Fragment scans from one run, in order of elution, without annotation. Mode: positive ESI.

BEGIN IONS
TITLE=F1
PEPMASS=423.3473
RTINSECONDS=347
98.033 7
119.089 8
122.107 7
182.996 8
217.155 8
288.326 9
302.698 8
320.297 100
321.298 44
322.303 7
402.702 10
404.714 8
415.738 9
420.279 9
420.443 8
421.227 10
421.271 9
421.349 10
END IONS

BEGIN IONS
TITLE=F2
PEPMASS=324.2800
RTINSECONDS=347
104.050 74
136.098 58
186.178 23
196.122 52
197.054 55
211.768 56
229.034 8
234.794 68
243.097 50
265.255 40
267.249 100
278.224 69
282.289 60
283.715 32
305.172 37
308.295 29
309.295 56
322.314 63
END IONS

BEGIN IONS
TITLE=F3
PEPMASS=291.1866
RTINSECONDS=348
112.086 47
153.100 43
169.098 33
197.792 37
219.112 67
220.934 40
246.126 40
252.126 38
273.102 36
275.184 27
275.203 55
287.975 20
288.813 11
289.216 37
289.246 45
291.190 100
END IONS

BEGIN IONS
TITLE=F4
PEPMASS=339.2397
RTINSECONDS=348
92.042 40
144.133 36
155.108 36
213.126 48
223.869 38
227.949 37
233.190 38
249.227 39
267.233 42
275.185 50
290.283 42
292.304 37
296.237 38
299.166 67
311.304 41
337.105 100
337.228 75
337.284 46
END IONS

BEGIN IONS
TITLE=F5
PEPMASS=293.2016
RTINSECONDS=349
121.102 80
121.163 68
149.139 68
152.114 71
158.964 66
163.152 69
167.976 72
169.129 69
214.054 83
218.988 89
221.153 100
226.953 66
266.290 68
273.204 74
275.023 63
275.151 72
275.227 71
278.283 75
END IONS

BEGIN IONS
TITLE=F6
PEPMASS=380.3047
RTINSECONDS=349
104.921 75
114.067 80
140.916 61
166.127 79
202.157 61
271.152 75
275.277 66
282.917 54
283.229 75
293.189 93
311.129 59
312.123 84
325.139 80
335.254 64
337.916 57
339.216 80
360.156 82
378.258 100
END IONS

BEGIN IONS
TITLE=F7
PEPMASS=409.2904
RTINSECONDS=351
91.052 91
187.154 63
217.143 100
279.963 88
292.185 93
295.214 64
307.185 71
327.177 57
327.260 57
351.133 61
352.118 68
359.265 71
370.150 64
370.376 82
406.339 57
407.240 73
407.276 63
407.352 77
END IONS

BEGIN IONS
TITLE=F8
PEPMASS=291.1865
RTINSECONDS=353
141.101 78
149.131 81
160.128 86
175.153 78
203.183 73
205.194 75
209.164 81
213.114 81
220.940 73
231.214 65
260.034 90
273.185 100
274.211 68
275.138 70
275.194 89
283.192 78
289.152 67
289.216 62
END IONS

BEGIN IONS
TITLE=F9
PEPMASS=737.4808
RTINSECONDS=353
145.030 64
191.142 80
205.162 71
218.915 69
251.157 76
259.947 61
287.192 69
331.251 95
403.238 71
416.814 85
577.298 100
580.138 69
611.947 69
660.374 86
666.459 63
702.383 68
702.430 69
733.886 88
END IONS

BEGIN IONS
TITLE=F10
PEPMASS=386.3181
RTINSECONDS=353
112.099 76
179.038 67
221.129 65
255.786 91
256.225 85
261.171 75
265.246 71
269.247 69
316.162 80
322.310 76
324.322 71
327.253 85
328.247 85
338.912 75
367.300 73
381.377 73
384.207 100
384.263 67
END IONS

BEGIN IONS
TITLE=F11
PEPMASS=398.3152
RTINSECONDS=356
177.150 4
179.177 4
201.115 4
205.260 4
242.726 5
250.143 4
264.712 4
269.170 4
296.297 100
297.297 36
337.943 4
339.249 4
355.150 24
357.148 8
358.149 5
375.169 5
383.286 4
387.477 5
END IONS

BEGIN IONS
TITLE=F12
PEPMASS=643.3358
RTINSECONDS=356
138.920 7
174.853 9
204.938 9
225.107 8
245.768 12
246.083 7
252.999 9
253.214 100
254.218 29
277.120 8
328.187 7
333.173 28
335.168 7
336.285 7
338.312 7
356.164 8
521.388 9
610.393 8
END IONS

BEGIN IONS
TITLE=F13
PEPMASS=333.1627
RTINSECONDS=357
117.072 6
137.159 6
229.777 7
230.789 10
234.094 6
239.912 6
252.977 8
253.214 100
254.220 14
271.208 9
281.100 7
289.169 8
290.160 19
294.216 6
308.162 6
331.178 13
331.189 6
331.228 6
END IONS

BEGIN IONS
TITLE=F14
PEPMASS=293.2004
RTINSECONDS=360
130.981 20
140.048 19
147.077 19
165.026 22
171.902 17
177.121 16
183.171 24
194.911 20
209.115 22
223.140 20
240.797 20
251.176 14
254.222 15
275.205 26
276.200 17
276.232 18
291.193 100
291.250 13
END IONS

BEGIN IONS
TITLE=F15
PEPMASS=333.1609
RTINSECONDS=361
89.005 8
108.113 9
109.027 8
139.063 11
159.102 13
169.090 14
222.187 11
225.158 10
253.170 8
253.215 100
254.218 48
255.229 10
271.106 9
275.188 11
290.165 10
296.268 11
331.187 18
331.229 8
END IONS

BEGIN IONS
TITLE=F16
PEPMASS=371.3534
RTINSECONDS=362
108.073 33
115.864 30
129.070 39
144.997 39
171.128 31
208.135 28
243.156 33
245.221 40
252.218 33
253.215 46
282.277 80
283.280 100
310.314 35
326.319 38
335.277 32
352.313 38
354.339 48
369.168 29
END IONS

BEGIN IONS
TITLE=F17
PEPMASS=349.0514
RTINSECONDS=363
83.025 90
136.919 81
253.213 75
254.261 48
265.178 79
266.980 58
289.144 87
291.193 48
302.100 67
305.127 73
310.319 46
329.226 65
329.327 60
333.275 65
340.192 90
346.335 98
347.184 77
347.337 100
END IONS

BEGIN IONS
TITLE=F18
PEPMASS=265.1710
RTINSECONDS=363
179.134 62
182.896 80
185.866 76
193.173 74
211.138 60
213.048 52
223.141 100
232.759 20
243.014 50
249.218 66
263.130 78
END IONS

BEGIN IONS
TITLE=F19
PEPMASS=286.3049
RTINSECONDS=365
127.012 20
137.108 15
139.904 39
199.180 38
233.084 40
235.176 30
243.070 30
256.184 52
258.893 45
262.156 47
267.224 57
268.263 47
268.293 100
269.111 15
284.332 51
END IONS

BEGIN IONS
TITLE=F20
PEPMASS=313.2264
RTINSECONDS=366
127.070 65
129.068 73
155.099 60
157.135 68
185.026 58
193.816 69
213.100 68
227.220 74
232.932 50
251.227 77
273.185 89
280.273 69
280.300 55
284.313 71
290.317 100
297.139 71
298.313 60
311.186 56
END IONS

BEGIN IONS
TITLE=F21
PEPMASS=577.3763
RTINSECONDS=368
135.825 76
141.974 81
199.051 100
223.822 64
267.159 80
276.173 64
353.312 83
376.049 78
393.172 83
394.194 86
394.225 66
399.174 83
400.179 80
400.275 69
401.295 69
543.392 69
543.573 76
556.437 78
END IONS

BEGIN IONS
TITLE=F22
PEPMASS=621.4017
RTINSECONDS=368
127.034 43
221.076 42
287.048 38
297.237 58
310.190 44
323.144 39
339.199 44
365.149 47
377.184 39
392.930 38
399.184 100
407.229 43
436.980 39
437.463 52
467.156 68
471.157 42
587.917 43
619.406 43
END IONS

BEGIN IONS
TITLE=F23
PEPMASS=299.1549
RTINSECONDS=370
97.085 52
121.102 33
136.070 32
136.903 39
139.054 44
139.119 33
145.103 37
146.099 49
165.960 51
191.181 53
195.123 47
207.172 50
209.203 44
233.223 36
259.771 56
283.233 51
283.263 85
297.239 100
END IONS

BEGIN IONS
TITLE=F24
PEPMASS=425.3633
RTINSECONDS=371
135.118 14
137.096 12
151.028 13
200.125 10
235.090 11
247.236 11
282.286 12
288.922 11
322.309 100
323.308 40
344.715 14
345.215 13
357.194 15
366.203 12
374.237 18
410.323 10
422.748 14
423.273 11
END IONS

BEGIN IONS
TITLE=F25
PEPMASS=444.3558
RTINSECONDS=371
121.111 100
144.102 75
178.985 58
209.939 61
222.030 58
263.971 77
301.198 80
319.238 55
320.238 59
336.776 59
343.364 71
376.218 80
378.166 62
378.205 64
393.167 59
394.794 77
439.083 59
442.192 74
END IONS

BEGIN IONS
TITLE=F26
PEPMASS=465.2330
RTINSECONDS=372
84.889 25
108.078 16
130.124 25
132.001 16
229.943 16
283.260 21
319.228 16
321.258 31
333.773 17
383.164 15
385.286 18
386.275 21
387.078 16
399.172 100
400.175 18
417.274 16
422.298 15
442.192 21
END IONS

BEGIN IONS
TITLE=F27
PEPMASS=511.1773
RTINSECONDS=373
131.006 9
142.938 18
184.069 8
225.146 10
276.200 9
341.262 7
364.235 10
364.278 11
397.980 8
429.325 8
443.206 100
444.207 29
444.899 11
445.206 13
446.231 8
447.308 9
501.382 8
505.178 7
END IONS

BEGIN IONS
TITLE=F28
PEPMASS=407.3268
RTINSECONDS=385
132.166 36
133.089 39
142.943 36
151.097 56
166.091 38
177.128 39
211.163 39
229.041 44
239.147 67
257.236 35
265.184 37
279.101 35
339.158 100
340.150 44
361.146 35
363.245 39
389.324 37
405.268 54
END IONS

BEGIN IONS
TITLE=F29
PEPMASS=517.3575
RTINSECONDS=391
261.210 53
265.143 59
277.147 51
296.810 59
327.254 60
357.187 46
435.330 49
452.336 47
459.189 65
466.713 64
484.271 55
485.279 50
497.482 56
498.352 58
507.300 49
510.412 49
511.595 51
515.355 100
END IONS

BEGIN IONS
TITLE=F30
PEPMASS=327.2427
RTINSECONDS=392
112.087 52
125.099 77
172.140 48
173.888 88
185.026 38
204.869 90
234.984 83
257.144 42
266.161 48
267.159 58
278.284 100
298.004 79
302.737 52
307.060 96
307.259 71
311.287 38
322.282 40
325.258 77
END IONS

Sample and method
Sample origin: Homo sapiens
Acquired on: maXis
Preparation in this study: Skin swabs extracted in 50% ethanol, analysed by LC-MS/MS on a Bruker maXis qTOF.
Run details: time: day 1; material: facial skin swab
Dataset: 3D molecular analysis of skin surface Time Course -man-Face. MS/MS Data
